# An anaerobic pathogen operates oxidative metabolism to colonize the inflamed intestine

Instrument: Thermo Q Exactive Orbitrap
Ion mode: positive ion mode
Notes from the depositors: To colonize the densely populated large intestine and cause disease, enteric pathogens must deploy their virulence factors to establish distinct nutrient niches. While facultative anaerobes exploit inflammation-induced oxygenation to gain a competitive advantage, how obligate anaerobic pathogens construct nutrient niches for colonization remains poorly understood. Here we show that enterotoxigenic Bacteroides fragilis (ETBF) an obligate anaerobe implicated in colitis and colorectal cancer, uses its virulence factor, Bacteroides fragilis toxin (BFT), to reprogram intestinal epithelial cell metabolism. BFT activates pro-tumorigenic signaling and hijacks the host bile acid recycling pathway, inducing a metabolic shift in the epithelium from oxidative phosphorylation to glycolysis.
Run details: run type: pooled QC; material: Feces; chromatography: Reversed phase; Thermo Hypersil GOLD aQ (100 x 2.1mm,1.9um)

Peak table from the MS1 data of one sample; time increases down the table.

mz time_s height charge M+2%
133.0992 104 8.4e5 - -
332.1451 104 8.2e5 - -
198.0763 104 6.7e5 - -
360.1399 104 5.7e5 - -
225.1234 104 5.4e5 - -
287.1238 104 4.4e5 - -
383.1562 104 4.2e5 - -
361.1715 104 4.0e5 - -
229.1185 105 2.4e6 - -
359.2652 105 1.8e6 1 -
415.1825 105 1.5e6 - -
288.2030 105 1.2e6 - -
200.1031 105 1.2e6 - -
620.2036 105 1.0e6 - -
625.1588 105 9.0e5 1 -
317.1820 105 7.8e5 - -
129.1023 105 5.3e5 - -
293.1133 105 4.5e5 - -
216.6446 105 3.6e5 - -
127.0502 107 2.0e6 - -
233.1135 107 1.5e6 - -
180.0881 107 1.0e6 - -
303.1663 107 1.0e6 - -
284.1242 107 9.3e5 - -
276.1443 107 8.6e5 - -
140.0343 107 8.6e5 - -
446.2606 107 8.5e5 - -
223.6343 107 7.5e5 - -
269.1245 107 5.8e5 - -
292.2020 108 2.3e6 - -
294.1547 108 2.0e6 1 24
388.1350 108 1.3e6 - -
260.1606 108 1.2e6 - -
190.1075 108 1.1e6 - -
86.0605 108 1.1e6 - -
153.0409 108 8.2e5 - -
146.1653 108 6.9e5 - -
465.2745 108 5.7e5 - -
203.1028 108 4.7e5 - -
292.1507 108 3.9e5 - -
